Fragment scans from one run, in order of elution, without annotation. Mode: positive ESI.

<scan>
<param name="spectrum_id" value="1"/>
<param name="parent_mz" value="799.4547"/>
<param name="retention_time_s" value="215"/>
<m_z>187.105 215.136 284.195 288.152 300.154 399.223 500.270 512.307 513.308 514.285 585.359 595.348 613.354 614.357</m_z>
<relInt>382 93 99 290 755 661 241 574 208 141 232 198 1000 457</relInt>
</scan>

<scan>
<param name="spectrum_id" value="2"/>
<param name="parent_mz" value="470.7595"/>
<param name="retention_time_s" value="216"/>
<m_z>86.091 120.076 121.081 136.071 173.124 207.110 215.138 233.162 234.167 248.158 261.158 282.142 446.262 447.265</m_z>
<relInt>103 1000 121 92 89 147 92 392 81 193 82 87 544 155</relInt>
</scan>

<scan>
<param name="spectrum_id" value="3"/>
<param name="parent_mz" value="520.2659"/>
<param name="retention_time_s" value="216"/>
<m_z>110.067 115.047 120.077 129.098 143.112 157.058 175.069 203.063 209.100 237.122 260.085 288.129 343.159 379.208</m_z>
<relInt>242 190 1000 467 150 784 721 411 233 243 301 152 236 154</relInt>
</scan>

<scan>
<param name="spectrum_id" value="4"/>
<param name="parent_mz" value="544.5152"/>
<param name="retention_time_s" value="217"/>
<m_z>120.075 136.072 141.098 159.089 169.094 189.118 223.153 251.147 286.174 287.176 298.136 316.182 417.246 435.202</m_z>
<relInt>223 293 227 345 437 173 218 292 1000 238 174 253 160 566</relInt>
</scan>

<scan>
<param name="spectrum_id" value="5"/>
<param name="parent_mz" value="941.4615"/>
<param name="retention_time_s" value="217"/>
<m_z>183.146 211.142 293.110 298.178 411.258 446.259 503.251 504.257 531.210 703.361 741.345 742.349 760.384 941.462</m_z>
<relInt>82 235 99 91 119 173 346 84 108 107 1000 271 78 482</relInt>
</scan>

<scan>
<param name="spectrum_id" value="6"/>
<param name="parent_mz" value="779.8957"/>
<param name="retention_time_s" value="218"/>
<m_z>237.122 279.133 434.239 504.240 558.290 581.264 662.330 678.869 735.371 735.872 771.392 776.396 777.404 779.893</m_z>
<relInt>15 19 14 12 12 12 14 16 16 14 14 13 14 1000</relInt>
</scan>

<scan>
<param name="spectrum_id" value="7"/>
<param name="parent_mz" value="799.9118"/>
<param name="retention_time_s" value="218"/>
<m_z>237.121 263.131 366.130 525.740 552.285 613.358 725.336 770.891 779.880 781.351 783.386 795.659 798.393 799.914</m_z>
<relInt>200 168 175 210 168 386 147 249 194 159 177 167 188 1000</relInt>
</scan>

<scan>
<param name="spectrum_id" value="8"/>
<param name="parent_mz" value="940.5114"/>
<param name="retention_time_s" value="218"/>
<m_z>173.126 204.089 215.132 446.258 447.267 479.237 503.247 593.329 680.367 741.344 742.366 796.416 936.890 940.511</m_z>
<relInt>11 13 13 156 46 12 16 16 15 47 28 11 18 1000</relInt>
</scan>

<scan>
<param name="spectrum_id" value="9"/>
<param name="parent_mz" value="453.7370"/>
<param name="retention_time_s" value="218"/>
<m_z>120.075 173.125 174.129 184.069 202.080 229.152 230.074 237.133 281.114 288.196 352.201 401.227 417.245 451.229</m_z>
<relInt>222 1000 238 242 418 573 549 315 218 234 318 202 547 466</relInt>
</scan>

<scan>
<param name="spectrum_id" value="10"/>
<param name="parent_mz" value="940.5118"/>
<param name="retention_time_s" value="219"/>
<m_z>229.150 330.183 366.135 446.258 447.258 580.263 593.335 680.356 702.050 726.365 741.331 776.433 937.906 940.511</m_z>
<relInt>30 18 22 164 42 18 20 31 21 24 48 19 21 1000</relInt>
</scan>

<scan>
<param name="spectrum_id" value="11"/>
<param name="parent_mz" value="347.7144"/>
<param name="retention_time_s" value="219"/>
<m_z>86.089 110.066 132.098 178.130 223.153 224.158 233.135 242.150 251.148 252.152 302.158 316.174 344.170 345.175</m_z>
<relInt>84 500 163 237 756 103 110 87 1000 219 133 94 333 89</relInt>
</scan>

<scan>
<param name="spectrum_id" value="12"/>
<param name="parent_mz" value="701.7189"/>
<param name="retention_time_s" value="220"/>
<m_z>189.085 229.155 384.219 426.204 586.310 639.016 679.805 695.701 696.050 698.314 698.837 698.975 699.320 701.715</m_z>
<relInt>92 78 69 65 56 70 54 112 52 55 75 57 61 1000</relInt>
</scan>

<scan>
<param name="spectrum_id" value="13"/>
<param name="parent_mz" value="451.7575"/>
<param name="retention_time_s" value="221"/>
<m_z>120.076 173.126 174.127 184.067 185.054 201.120 202.081 230.075 254.159 288.203 304.161 351.700 401.230 417.245</m_z>
<relInt>154 1000 131 177 142 167 168 215 172 121 133 139 153 196</relInt>
</scan>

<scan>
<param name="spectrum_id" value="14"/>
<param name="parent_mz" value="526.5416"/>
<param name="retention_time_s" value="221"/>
<m_z>86.090 120.074 129.099 143.119 159.088 161.089 171.070 171.110 172.071 201.120 215.134 249.095 276.039 277.043</m_z>
<relInt>142 102 178 93 101 112 112 95 94 129 149 97 1000 87</relInt>
</scan>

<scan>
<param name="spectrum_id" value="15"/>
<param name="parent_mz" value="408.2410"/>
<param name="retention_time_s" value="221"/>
<m_z>110.067 120.077 129.099 183.147 185.087 201.116 237.130 254.161 302.169 326.170 367.245 373.232 401.231 408.246</m_z>
<relInt>617 1000 480 424 699 508 426 865 508 746 516 604 768 469</relInt>
</scan>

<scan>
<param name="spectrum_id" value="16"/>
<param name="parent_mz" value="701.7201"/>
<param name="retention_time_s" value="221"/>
<m_z>120.078 161.086 173.122 229.151 242.184 271.137 384.220 426.207 489.270 514.283 570.319 574.803 698.517 701.722</m_z>
<relInt>345 259 291 446 269 493 607 284 354 255 296 305 298 1000</relInt>
</scan>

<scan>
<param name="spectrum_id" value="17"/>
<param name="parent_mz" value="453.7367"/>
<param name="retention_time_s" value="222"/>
<m_z>86.091 120.076 173.125 184.069 185.052 201.121 202.079 230.075 254.158 271.174 281.112 288.202 417.245 451.229</m_z>
<relInt>219 263 998 299 229 367 590 1000 289 222 330 306 742 713</relInt>
</scan>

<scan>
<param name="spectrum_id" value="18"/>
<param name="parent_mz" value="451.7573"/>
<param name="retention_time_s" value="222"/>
<m_z>86.091 120.076 173.125 184.068 185.053 201.121 202.079 230.074 254.159 271.175 281.113 288.202 343.158 417.245</m_z>
<relInt>166 240 1000 255 213 385 536 850 269 188 244 307 170 547</relInt>
</scan>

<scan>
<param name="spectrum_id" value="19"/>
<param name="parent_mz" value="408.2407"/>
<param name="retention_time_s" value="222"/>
<m_z>113.069 118.083 120.077 121.083 183.146 237.128 254.158 293.157 302.168 326.170 367.248 373.233 384.206 401.229</m_z>
<relInt>154 222 420 139 229 230 1000 133 246 434 170 457 238 641</relInt>
</scan>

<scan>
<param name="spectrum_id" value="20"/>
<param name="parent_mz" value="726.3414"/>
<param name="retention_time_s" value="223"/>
<m_z>129.101 132.098 186.161 229.152 240.128 294.185 355.158 454.242 471.189 542.230 722.655 723.368 724.370 726.341</m_z>
<relInt>181 82 76 368 105 89 140 82 79 171 108 156 142 1000</relInt>
</scan>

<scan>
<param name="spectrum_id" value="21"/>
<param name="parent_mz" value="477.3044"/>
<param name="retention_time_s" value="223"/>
<m_z>120.075 136.070 166.086 199.178 200.183 215.135 227.173 228.174 229.151 284.124 331.232 369.209 397.207 398.208</m_z>
<relInt>222 168 164 1000 215 376 940 171 209 587 174 206 452 176</relInt>
</scan>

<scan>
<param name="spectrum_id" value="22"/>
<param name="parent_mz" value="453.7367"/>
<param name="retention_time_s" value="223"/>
<m_z>86.091 120.076 173.125 184.069 185.052 201.120 202.080 230.075 254.159 281.110 288.202 304.159 417.244 451.229</m_z>
<relInt>154 245 1000 235 190 225 341 448 311 158 171 181 337 477</relInt>
</scan>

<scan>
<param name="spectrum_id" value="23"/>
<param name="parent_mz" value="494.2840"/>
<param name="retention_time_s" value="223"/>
<m_z>86.089 129.096 141.098 145.093 159.088 173.089 186.122 285.187 286.173 300.172 372.205 408.241 459.290 471.271</m_z>
<relInt>206 387 225 1000 629 961 337 266 325 250 425 373 222 441</relInt>
</scan>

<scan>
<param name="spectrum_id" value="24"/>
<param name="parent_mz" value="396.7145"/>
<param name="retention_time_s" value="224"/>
<m_z>120.075 141.099 156.099 175.117 176.118 183.113 201.120 202.125 229.159 249.121 271.174 277.122 288.195 304.163</m_z>
<relInt>217 69 311 191 58 95 1000 96 57 222 114 59 83 66</relInt>
</scan>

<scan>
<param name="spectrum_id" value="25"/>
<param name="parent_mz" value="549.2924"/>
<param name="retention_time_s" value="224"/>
<m_z>110.066 120.075 121.080 136.070 187.141 201.120 215.134 227.111 263.133 280.138 417.718 418.216 494.270 546.205</m_z>
<relInt>432 609 296 356 822 405 604 302 273 597 375 362 1000 318</relInt>
</scan>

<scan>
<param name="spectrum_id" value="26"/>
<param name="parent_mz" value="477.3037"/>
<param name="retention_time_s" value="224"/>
<m_z>86.091 136.072 166.087 199.178 201.121 215.138 217.133 227.172 229.152 263.141 284.122 397.209 440.248 468.247</m_z>
<relInt>576 249 292 1000 509 791 258 971 325 309 523 407 241 355</relInt>
</scan>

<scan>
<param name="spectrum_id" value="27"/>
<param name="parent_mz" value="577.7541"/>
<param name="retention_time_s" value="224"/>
<m_z>120.061 120.073 157.129 173.126 201.119 230.076 240.097 254.057 318.186 351.700 352.201 451.761 452.255 564.312</m_z>
<relInt>335 302 235 1000 642 250 362 768 214 952 675 281 246 220</relInt>
</scan>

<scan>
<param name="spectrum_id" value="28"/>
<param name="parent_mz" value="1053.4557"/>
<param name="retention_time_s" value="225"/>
<m_z>478.198 520.198 534.221 576.258 687.309 704.319 720.275 833.362 834.368 964.400 965.410 966.403 1051.439 1053.456</m_z>
<relInt>194 46 39 68 52 141 43 335 153 208 170 68 60 1000</relInt>
</scan>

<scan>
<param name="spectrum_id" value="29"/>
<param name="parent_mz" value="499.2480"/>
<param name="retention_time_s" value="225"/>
<m_z>129.099 136.072 159.088 201.119 229.152 233.125 256.144 263.142 284.140 344.176 417.715 418.215 418.715 499.247</m_z>
<relInt>299 762 173 181 153 271 399 170 196 241 1000 665 159 636</relInt>
</scan>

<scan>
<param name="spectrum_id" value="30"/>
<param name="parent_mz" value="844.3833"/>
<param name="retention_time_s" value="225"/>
<m_z>136.073 211.140 229.152 286.173 340.185 412.142 413.135 415.234 416.236 430.155 459.249 460.244 510.183 844.373</m_z>
<relInt>171 355 250 131 165 216 178 781 371 434 495 154 141 1000</relInt>
</scan>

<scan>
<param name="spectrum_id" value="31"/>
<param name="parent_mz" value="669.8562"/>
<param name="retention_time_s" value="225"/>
<m_z>120.077 187.106 211.143 215.137 258.106 288.154 337.148 343.194 415.234 416.238 468.246 607.354 660.854 669.853</m_z>
<relInt>99 665 211 75 86 84 125 120 1000 147 125 109 89 112</relInt>
</scan>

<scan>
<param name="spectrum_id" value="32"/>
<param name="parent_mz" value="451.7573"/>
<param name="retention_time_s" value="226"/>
<m_z>120.075 173.125 174.128 185.098 201.120 237.132 254.159 293.158 302.168 351.697 373.233 384.201 401.229 449.239</m_z>
<relInt>51 1000 79 88 106 116 257 51 99 107 76 75 148 50</relInt>
</scan>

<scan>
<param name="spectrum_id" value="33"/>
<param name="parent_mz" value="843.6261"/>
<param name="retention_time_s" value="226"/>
<m_z>215.137 229.159 415.235 416.230 459.244 460.249 501.196 543.299 640.283 812.292 837.515 840.382 841.425 843.625</m_z>
<relInt>10 14 18 18 22 9 13 10 13 11 9 10 14 1000</relInt>
</scan>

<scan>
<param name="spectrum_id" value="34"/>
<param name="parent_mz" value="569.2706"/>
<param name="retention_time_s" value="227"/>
<m_z>110.066 136.071 159.089 215.136 229.117 235.116 237.121 238.126 265.117 382.187 412.185 525.748 540.745 563.594</m_z>
<relInt>124 94 72 83 93 138 1000 145 302 65 64 63 78 68</relInt>
</scan>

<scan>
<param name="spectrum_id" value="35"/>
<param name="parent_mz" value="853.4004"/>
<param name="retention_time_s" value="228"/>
<m_z>265.116 647.816 648.312 807.998 843.126 843.367 843.625 843.871 844.128 844.386 850.901 851.411 851.621 853.400</m_z>
<relInt>53 47 44 90 93 140 156 120 83 49 66 48 43 1000</relInt>
</scan>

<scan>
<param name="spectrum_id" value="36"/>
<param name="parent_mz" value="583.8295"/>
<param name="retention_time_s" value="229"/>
<m_z>171.073 183.076 189.120 200.100 207.094 212.101 229.154 237.122 324.141 325.187 453.238 526.299 566.304 581.327</m_z>
<relInt>359 428 448 761 720 377 1000 639 786 656 427 482 565 510</relInt>
</scan>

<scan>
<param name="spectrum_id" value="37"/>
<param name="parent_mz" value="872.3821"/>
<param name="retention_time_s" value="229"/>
<m_z>415.232 487.239 844.125 844.368 854.424 865.475 868.416 868.941 869.378 869.651 869.886 870.105 870.390 872.385</m_z>
<relInt>155 116 227 138 130 131 180 124 146 122 242 187 290 1000</relInt>
</scan>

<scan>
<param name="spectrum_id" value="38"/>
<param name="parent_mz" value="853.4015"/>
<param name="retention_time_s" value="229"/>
<m_z>229.151 647.811 808.009 843.357 843.630 843.887 844.121 844.172 844.401 850.425 851.454 851.615 851.865 853.403</m_z>
<relInt>210 95 270 109 180 201 209 80 89 107 158 311 467 1000</relInt>
</scan>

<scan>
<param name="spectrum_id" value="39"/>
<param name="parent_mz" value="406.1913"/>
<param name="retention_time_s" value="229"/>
<m_z>110.066 120.078 136.073 169.129 192.098 207.118 235.115 237.123 252.133 261.119 283.142 303.143 304.145 400.195</m_z>
<relInt>327 277 680 220 252 246 630 794 323 238 305 1000 263 460</relInt>
</scan>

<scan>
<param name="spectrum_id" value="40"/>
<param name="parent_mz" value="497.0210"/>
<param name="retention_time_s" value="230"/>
<m_z>104.049 120.075 129.097 136.074 145.095 166.083 173.088 187.105 201.122 229.152 247.075 278.125 294.178 419.154</m_z>
<relInt>371 653 530 713 620 376 409 1000 381 430 423 340 434 495</relInt>
</scan>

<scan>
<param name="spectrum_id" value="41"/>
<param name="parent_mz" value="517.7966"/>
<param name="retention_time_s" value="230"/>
<m_z>102.051 120.076 129.097 173.125 174.130 177.100 201.085 201.120 219.093 279.167 300.193 370.243 389.217 499.316</m_z>
<relInt>289 702 288 1000 123 108 947 644 184 116 118 181 116 137</relInt>
</scan>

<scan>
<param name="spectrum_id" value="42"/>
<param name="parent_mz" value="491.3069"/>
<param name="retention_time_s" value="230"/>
<m_z>86.089 102.051 155.078 201.118 203.135 244.090 256.126 263.136 284.121 383.275 390.242 468.364 469.367 486.251</m_z>
<relInt>285 262 394 335 937 376 288 413 1000 413 317 675 265 463</relInt>
</scan>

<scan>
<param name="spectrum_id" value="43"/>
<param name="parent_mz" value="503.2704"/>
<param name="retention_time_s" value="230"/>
<m_z>169.094 186.119 197.092 201.120 214.115 229.117 230.070 288.200 329.143 379.193 397.208 417.241 451.232 503.271</m_z>
<relInt>216 299 188 964 504 287 303 398 1000 215 785 326 236 194</relInt>
</scan>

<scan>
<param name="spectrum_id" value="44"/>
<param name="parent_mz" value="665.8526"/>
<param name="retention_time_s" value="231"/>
<m_z>86.089 145.091 159.087 173.088 229.116 245.074 286.173 472.257 551.299 579.808 607.320 607.818 662.685 665.853</m_z>
<relInt>380 370 287 891 299 369 1000 300 502 423 389 311 290 798</relInt>
</scan>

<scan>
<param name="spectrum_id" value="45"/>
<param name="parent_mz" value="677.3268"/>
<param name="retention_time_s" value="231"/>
<m_z>251.121 267.134 279.114 408.158 476.201 509.203 567.254 567.753 602.775 603.277 669.266 674.288 675.289 677.325</m_z>
<relInt>702 497 845 1000 678 502 572 500 585 472 481 681 790 730</relInt>
</scan>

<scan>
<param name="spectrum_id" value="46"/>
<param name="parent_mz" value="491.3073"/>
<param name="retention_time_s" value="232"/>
<m_z>86.091 102.049 115.046 155.078 203.136 244.091 256.127 284.122 315.128 366.250 383.275 397.208 468.364 486.252</m_z>
<relInt>469 299 227 236 610 643 215 1000 248 162 319 267 635 255</relInt>
</scan>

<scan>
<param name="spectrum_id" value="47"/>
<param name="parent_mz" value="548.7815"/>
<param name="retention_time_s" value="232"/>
<m_z>125.067 129.098 136.071 229.152 235.143 236.147 256.143 263.137 284.138 408.708 417.715 418.215 418.718 499.243</m_z>
<relInt>59 75 419 70 447 64 112 118 160 57 1000 319 78 61</relInt>
</scan>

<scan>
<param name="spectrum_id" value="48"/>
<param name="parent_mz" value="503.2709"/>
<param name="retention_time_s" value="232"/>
<m_z>120.075 173.126 201.122 201.136 214.115 230.075 237.116 265.120 288.198 329.147 379.203 417.247 451.227 503.274</m_z>
<relInt>712 357 298 300 440 402 307 368 397 1000 397 542 345 538</relInt>
</scan>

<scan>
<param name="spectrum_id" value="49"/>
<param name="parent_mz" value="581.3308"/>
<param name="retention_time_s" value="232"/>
<m_z>86.092 120.075 129.098 132.099 186.130 215.139 227.168 233.148 237.123 243.149 265.116 279.124 579.753 581.331</m_z>
<relInt>154 117 205 118 130 184 127 247 185 118 161 105 119 1000</relInt>
</scan>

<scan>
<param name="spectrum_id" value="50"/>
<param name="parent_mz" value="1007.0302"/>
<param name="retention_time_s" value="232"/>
<m_z>204.084 244.129 474.240 585.308 722.846 732.308 843.879 850.709 999.676 1003.443 1004.867 1005.485 1005.517 1007.033</m_z>
<relInt>23 53 20 25 21 20 25 22 25 23 21 28 36 1000</relInt>
</scan>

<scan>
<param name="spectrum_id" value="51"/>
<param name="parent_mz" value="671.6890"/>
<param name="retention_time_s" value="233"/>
<m_z>120.076 212.138 263.137 264.140 323.172 324.178 431.211 457.263 458.267 509.210 544.303 552.331 585.301 669.417</m_z>
<relInt>43 53 1000 140 84 55 49 250 50 47 47 58 82 76</relInt>
</scan>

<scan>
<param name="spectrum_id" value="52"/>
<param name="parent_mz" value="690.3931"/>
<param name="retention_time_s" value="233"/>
<m_z>201.120 227.101 229.114 231.170 357.176 456.245 457.265 569.330 575.305 576.343 683.356 687.370 688.375 690.391</m_z>
<relInt>282 423 517 435 1000 455 483 661 316 354 294 912 572 612</relInt>
</scan>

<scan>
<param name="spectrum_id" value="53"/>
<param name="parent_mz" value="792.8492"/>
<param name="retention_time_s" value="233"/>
<m_z>229.153 230.153 263.138 344.136 455.178 472.204 559.235 584.215 658.309 699.248 700.251 787.380 789.418 789.449</m_z>
<relInt>1000 86 41 33 68 42 129 79 35 117 44 46 49 42</relInt>
</scan>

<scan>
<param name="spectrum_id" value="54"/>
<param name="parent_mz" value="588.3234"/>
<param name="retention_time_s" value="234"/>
<m_z>86.091 120.076 187.139 229.153 233.163 234.168 237.120 261.159 262.160 390.199 460.247 573.334 574.335 588.324</m_z>
<relInt>156 439 129 135 1000 245 197 454 155 143 178 468 189 300</relInt>
</scan>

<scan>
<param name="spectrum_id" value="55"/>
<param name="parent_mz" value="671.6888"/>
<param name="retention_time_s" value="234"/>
<m_z>120.076 136.071 212.133 227.099 263.137 264.138 300.119 318.127 323.168 431.210 457.261 526.284 544.297 585.304</m_z>
<relInt>81 53 41 47 1000 98 74 89 135 149 96 49 191 62</relInt>
</scan>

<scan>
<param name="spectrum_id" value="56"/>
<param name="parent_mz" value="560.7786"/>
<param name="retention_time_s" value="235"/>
<m_z>132.096 159.087 166.084 171.110 223.106 224.109 231.168 251.100 263.136 287.134 299.174 380.144 398.165 493.225</m_z>
<relInt>230 200 188 202 891 193 461 666 263 333 628 1000 558 271</relInt>
</scan>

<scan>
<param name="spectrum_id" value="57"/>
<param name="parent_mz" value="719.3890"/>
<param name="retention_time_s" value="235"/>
<m_z>169.093 263.136 286.174 287.178 343.162 387.225 428.250 456.245 457.249 576.808 607.359 660.847 710.382 719.384</m_z>
<relInt>101 210 1000 160 202 103 146 290 74 81 82 75 72 363</relInt>
</scan>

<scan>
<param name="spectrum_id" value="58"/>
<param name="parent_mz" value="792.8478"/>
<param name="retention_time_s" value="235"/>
<m_z>159.092 215.136 229.152 263.134 394.199 431.209 455.172 460.164 532.304 584.221 699.249 773.333 789.426 790.758</m_z>
<relInt>68 91 1000 62 76 65 76 67 67 105 117 96 90 73</relInt>
</scan>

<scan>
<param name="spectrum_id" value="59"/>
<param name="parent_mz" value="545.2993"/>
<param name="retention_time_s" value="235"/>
<m_z>117.052 120.075 129.099 159.089 187.084 216.109 229.153 237.131 244.106 263.134 300.157 316.133 350.215 516.311</m_z>
<relInt>273 330 268 1000 538 591 285 561 658 351 234 314 310 557</relInt>
</scan>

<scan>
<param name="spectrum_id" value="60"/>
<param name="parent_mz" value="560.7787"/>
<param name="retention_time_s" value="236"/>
<m_z>132.098 213.085 223.105 231.167 251.101 252.105 287.133 370.172 380.145 381.148 398.165 399.166 493.230 497.234</m_z>
<relInt>228 145 1000 252 790 153 304 180 940 203 842 134 261 307</relInt>
</scan>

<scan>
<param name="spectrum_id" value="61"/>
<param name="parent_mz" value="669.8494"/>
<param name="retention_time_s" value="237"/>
<m_z>120.078 166.082 167.085 212.135 263.136 264.144 313.152 323.163 332.204 499.780 513.776 539.242 587.811 667.391</m_z>
<relInt>293 212 195 136 1000 187 296 193 231 157 167 264 186 283</relInt>
</scan>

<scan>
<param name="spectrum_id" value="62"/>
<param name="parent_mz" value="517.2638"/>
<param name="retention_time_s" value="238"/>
<m_z>86.091 120.076 136.073 143.113 169.133 187.143 215.140 233.147 234.149 284.190 293.112 385.244 386.253 498.326</m_z>
<relInt>293 197 200 381 192 422 471 1000 257 240 276 415 244 230</relInt>
</scan>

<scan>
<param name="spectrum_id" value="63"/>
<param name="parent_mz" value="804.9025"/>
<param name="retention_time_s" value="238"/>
<m_z>137.076 229.152 235.116 300.185 437.248 486.260 550.335 618.966 673.362 673.842 801.438 802.484 802.613 803.383</m_z>
<relInt>602 607 483 481 701 476 1000 486 519 489 506 519 481 638</relInt>
</scan>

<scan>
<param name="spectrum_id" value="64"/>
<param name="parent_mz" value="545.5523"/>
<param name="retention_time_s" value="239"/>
<m_z>129.097 132.076 159.088 166.058 186.121 209.135 220.106 237.132 343.185 350.216 372.203 451.264 471.271 516.312</m_z>
<relInt>519 169 943 331 363 197 228 1000 273 348 207 393 326 750</relInt>
</scan>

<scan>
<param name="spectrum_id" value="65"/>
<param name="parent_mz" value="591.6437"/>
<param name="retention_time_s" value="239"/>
<m_z>86.092 120.076 129.097 173.088 201.117 207.109 215.139 233.148 243.133 260.085 279.136 505.274 585.627 585.973</m_z>
<relInt>267 250 346 305 312 336 439 1000 290 361 231 265 269 284</relInt>
</scan>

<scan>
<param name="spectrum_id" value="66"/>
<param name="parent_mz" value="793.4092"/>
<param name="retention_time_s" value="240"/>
<m_z>129.098 201.123 229.117 263.136 272.158 277.114 289.185 302.128 376.185 383.189 417.171 434.198 505.224 663.316</m_z>
<relInt>353 398 1000 323 678 718 447 298 831 462 437 439 843 305</relInt>
</scan>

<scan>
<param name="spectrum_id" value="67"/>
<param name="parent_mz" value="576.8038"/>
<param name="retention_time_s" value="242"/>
<m_z>86.089 120.077 132.099 133.059 145.092 173.086 187.107 201.116 203.136 219.147 229.117 229.152 247.071 330.132</m_z>
<relInt>266 379 387 377 1000 230 261 398 228 383 409 228 398 310</relInt>
</scan>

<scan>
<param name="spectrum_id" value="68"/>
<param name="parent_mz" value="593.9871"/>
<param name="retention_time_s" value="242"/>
<m_z>86.092 110.068 120.076 129.098 156.073 159.088 214.119 215.139 230.148 303.146 416.223 490.749 592.247 593.982</m_z>
<relInt>266 265 311 569 844 180 211 265 329 228 177 284 263 1000</relInt>
</scan>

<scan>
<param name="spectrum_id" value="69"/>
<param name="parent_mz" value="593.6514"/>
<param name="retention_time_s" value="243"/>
<m_z>110.066 120.076 129.098 136.071 156.075 157.077 187.139 230.147 303.143 490.765 587.656 587.976 590.320 593.650</m_z>
<relInt>193 161 594 129 629 136 140 194 220 183 134 117 133 1000</relInt>
</scan>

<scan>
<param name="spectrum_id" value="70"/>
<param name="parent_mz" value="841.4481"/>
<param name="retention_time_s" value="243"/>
<m_z>229.124 229.149 350.210 362.157 451.262 682.862 793.753 803.085 832.456 838.395 838.435 839.374 839.491 841.442</m_z>
<relInt>242 207 237 258 177 275 191 174 170 175 208 219 188 1000</relInt>
</scan>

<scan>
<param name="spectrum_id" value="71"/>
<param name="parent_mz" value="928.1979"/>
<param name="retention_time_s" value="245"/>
<m_z>145.073 187.093 279.123 412.216 542.197 795.382 907.470 912.840 917.590 924.622 925.438 925.505 926.369 928.198</m_z>
<relInt>99 90 93 90 127 109 83 113 84 145 90 176 100 1000</relInt>
</scan>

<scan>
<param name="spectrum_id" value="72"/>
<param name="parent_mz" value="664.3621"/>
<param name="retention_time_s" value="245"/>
<m_z>217.078 245.074 246.074 344.145 401.166 542.323 549.284 557.378 558.377 591.825 605.816 658.259 662.746 664.358</m_z>
<relInt>171 1000 119 237 150 167 396 382 116 125 185 155 207 275</relInt>
</scan>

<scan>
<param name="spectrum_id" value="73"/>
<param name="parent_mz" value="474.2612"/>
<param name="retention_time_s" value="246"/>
<m_z>86.091 104.048 129.098 130.082 132.101 136.071 147.109 251.102 253.165 270.192 278.152 391.236 400.194 426.316</m_z>
<relInt>389 295 340 230 222 1000 549 308 807 397 782 402 211 376</relInt>
</scan>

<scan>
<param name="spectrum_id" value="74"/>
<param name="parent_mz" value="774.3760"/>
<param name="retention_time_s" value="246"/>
<m_z>129.104 228.131 245.184 439.739 493.192 560.350 640.256 647.310 771.333 771.429 771.514 771.959 772.413 774.380</m_z>
<relInt>80 128 100 169 123 85 144 98 94 169 122 111 262 1000</relInt>
</scan>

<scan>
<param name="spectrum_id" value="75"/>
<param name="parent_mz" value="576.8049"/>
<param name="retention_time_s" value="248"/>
<m_z>120.076 121.079 219.147 220.149 230.074 247.143 343.158 361.187 362.205 417.244 476.213 564.314 565.317 576.804</m_z>
<relInt>468 134 1000 141 100 351 78 97 77 90 115 358 89 291</relInt>
</scan>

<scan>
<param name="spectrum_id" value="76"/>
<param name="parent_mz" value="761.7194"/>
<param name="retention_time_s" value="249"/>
<m_z>116.066 182.076 185.157 187.144 261.160 279.136 459.248 492.360 670.956 724.041 729.394 741.362 755.718 761.713</m_z>
<relInt>74 74 73 122 75 88 74 69 71 70 70 108 111 1000</relInt>
</scan>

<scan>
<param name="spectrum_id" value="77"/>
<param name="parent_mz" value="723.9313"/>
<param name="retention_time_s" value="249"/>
<m_z>137.073 187.140 229.154 258.106 316.149 425.779 429.237 509.814 510.317 574.275 676.877 721.378 722.332 723.930</m_z>
<relInt>162 333 800 228 1000 288 291 437 297 171 162 197 721 432</relInt>
</scan>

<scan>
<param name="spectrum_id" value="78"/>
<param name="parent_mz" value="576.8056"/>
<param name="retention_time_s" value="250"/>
<m_z>120.077 201.121 219.146 220.150 230.074 247.140 288.202 300.155 343.162 362.208 476.218 564.313 565.312 576.803</m_z>
<relInt>580 106 1000 238 133 385 117 128 79 132 132 352 89 167</relInt>
</scan>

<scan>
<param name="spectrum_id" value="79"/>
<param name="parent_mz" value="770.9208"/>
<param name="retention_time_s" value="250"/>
<m_z>186.121 214.116 231.168 344.252 458.186 557.254 557.373 600.287 655.844 656.336 712.375 712.876 713.390 770.918</m_z>
<relInt>173 183 72 105 234 106 73 77 142 149 284 216 81 1000</relInt>
</scan>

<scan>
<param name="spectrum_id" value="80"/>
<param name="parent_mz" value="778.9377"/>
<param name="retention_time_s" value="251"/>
<m_z>185.163 213.160 229.152 342.202 439.294 441.269 475.246 496.309 525.305 553.296 588.333 589.341 775.386 778.934</m_z>
<relInt>131 325 613 543 192 560 121 377 141 962 525 239 128 1000</relInt>
</scan>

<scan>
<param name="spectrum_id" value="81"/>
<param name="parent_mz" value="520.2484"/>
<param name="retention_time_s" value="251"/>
<m_z>110.067 120.077 136.071 166.058 193.095 235.116 237.122 238.124 263.137 265.116 285.130 382.183 400.165 497.209</m_z>
<relInt>90 65 188 52 54 241 1000 77 256 215 96 84 52 50</relInt>
</scan>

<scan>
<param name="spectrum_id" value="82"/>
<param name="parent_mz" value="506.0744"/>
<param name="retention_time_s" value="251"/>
<m_z>127.083 129.099 185.090 187.142 199.181 213.156 215.136 226.155 229.116 240.132 260.193 283.174 386.239 495.322</m_z>
<relInt>179 427 149 1000 151 166 241 198 211 145 290 191 139 162</relInt>
</scan>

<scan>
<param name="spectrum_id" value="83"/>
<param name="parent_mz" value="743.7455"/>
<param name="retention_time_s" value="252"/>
<m_z>187.142 217.115 345.209 428.244 450.250 450.755 544.301 614.859 665.372 665.863 737.763 738.078 740.376 740.635</m_z>
<relInt>355 755 336 349 1000 976 387 305 713 306 413 482 299 387</relInt>
</scan>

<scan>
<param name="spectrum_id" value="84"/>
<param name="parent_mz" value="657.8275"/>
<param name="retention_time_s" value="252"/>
<m_z>86.090 120.075 159.087 185.163 230.113 233.161 261.158 357.211 386.241 413.235 414.241 526.338 548.798 549.284</m_z>
<relInt>410 1000 565 424 331 772 305 318 282 780 514 345 286 419</relInt>
</scan>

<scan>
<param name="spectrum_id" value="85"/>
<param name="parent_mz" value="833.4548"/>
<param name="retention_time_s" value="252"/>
<m_z>215.135 229.152 486.257 584.823 585.314 614.346 614.846 615.343 636.345 665.368 665.865 666.367 800.430 833.461</m_z>
<relInt>634 925 320 890 740 361 393 327 334 1000 553 310 278 286</relInt>
</scan>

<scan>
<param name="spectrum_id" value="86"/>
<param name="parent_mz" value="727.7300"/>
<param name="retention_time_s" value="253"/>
<m_z>120.075 187.141 188.141 215.136 216.140 229.115 230.075 330.164 377.143 437.272 490.228 573.261 591.271 727.732</m_z>
<relInt>40 1000 118 484 63 40 61 124 71 52 44 52 61 160</relInt>
</scan>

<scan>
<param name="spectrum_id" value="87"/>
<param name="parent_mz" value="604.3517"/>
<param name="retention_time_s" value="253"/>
<m_z>111.068 120.074 136.071 229.153 230.154 263.136 304.131 322.141 341.211 371.174 387.215 476.775 591.339 604.351</m_z>
<relInt>76 83 92 1000 211 214 96 125 83 87 85 109 90 117</relInt>
</scan>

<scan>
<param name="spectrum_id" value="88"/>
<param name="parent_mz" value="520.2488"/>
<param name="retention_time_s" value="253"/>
<m_z>110.065 120.079 136.076 185.158 235.114 237.121 245.122 247.132 263.137 265.116 266.122 293.118 382.183 414.176</m_z>
<relInt>192 364 179 120 445 1000 145 120 794 364 147 129 197 119</relInt>
</scan>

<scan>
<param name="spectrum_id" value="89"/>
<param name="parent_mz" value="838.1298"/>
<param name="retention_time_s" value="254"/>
<m_z>215.136 216.138 229.154 256.126 558.801 584.818 585.336 591.829 592.330 615.850 628.350 665.370 665.861 666.370</m_z>
<relInt>1000 360 476 282 288 363 321 823 438 318 338 903 738 591</relInt>
</scan>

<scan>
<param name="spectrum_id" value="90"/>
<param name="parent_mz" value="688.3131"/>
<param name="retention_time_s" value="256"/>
<m_z>104.046 159.088 160.092 240.097 290.130 301.154 318.125 318.180 343.146 371.136 372.137 512.199 529.223 557.218</m_z>
<relInt>133 1000 154 625 210 456 294 334 135 576 137 117 365 541</relInt>
</scan>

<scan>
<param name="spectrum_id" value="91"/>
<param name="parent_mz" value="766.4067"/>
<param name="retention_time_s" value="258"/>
<m_z>138.046 187.142 215.134 489.197 557.373 656.846 665.471 689.083 727.407 738.658 742.818 763.337 764.258 764.845</m_z>
<relInt>130 1000 507 178 145 206 134 142 136 135 165 158 162 130</relInt>
</scan>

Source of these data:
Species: Homo sapiens
Acquired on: maXis
Preparation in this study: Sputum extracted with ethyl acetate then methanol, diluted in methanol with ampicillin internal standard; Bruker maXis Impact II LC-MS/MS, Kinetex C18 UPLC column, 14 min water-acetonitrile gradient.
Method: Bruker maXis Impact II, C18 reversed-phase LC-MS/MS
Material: sputum
Extract: ethyl acetate and methanol
Clinical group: cystic fibrosis
Data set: Longitudinal CF Sputum Samples
Accession: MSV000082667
